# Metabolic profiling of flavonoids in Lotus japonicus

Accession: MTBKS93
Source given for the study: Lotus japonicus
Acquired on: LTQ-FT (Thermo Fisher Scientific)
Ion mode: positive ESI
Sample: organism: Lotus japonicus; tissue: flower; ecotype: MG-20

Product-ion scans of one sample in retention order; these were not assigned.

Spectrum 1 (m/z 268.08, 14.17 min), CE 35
peaks = [(136.03, 1000), (137.14, 72), (232.85, 17), (249.98, 18), (250.80, 20)]

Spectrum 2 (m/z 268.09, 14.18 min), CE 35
peaks = [(136.02, 1000), (137.00, 69), (232.89, 11), (250.76, 12)]

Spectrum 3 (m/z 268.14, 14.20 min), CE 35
peaks = [(136.02, 1000), (137.07, 80)]

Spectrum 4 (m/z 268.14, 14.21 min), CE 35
peaks = [(136.04, 1000), (137.06, 72)]

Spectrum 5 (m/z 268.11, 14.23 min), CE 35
peaks = [(136.01, 1000), (137.08, 77)]

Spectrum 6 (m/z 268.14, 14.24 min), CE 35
peaks = [(136.04, 1000), (137.09, 66)]

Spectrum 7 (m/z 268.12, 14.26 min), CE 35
peaks = [(135.99, 1000), (137.01, 67)]

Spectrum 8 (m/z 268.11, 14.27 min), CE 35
peaks = [(136.01, 1000), (137.10, 56)]

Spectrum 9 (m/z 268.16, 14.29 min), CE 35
peaks = [(136.05, 1000), (137.11, 61)]

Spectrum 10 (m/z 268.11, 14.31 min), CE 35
peaks = [(136.06, 1000), (137.12, 57)]

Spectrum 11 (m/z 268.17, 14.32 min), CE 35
peaks = [(135.99, 1000), (137.07, 57)]

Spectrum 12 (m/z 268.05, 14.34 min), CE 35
peaks = [(136.04, 1000), (137.05, 54)]
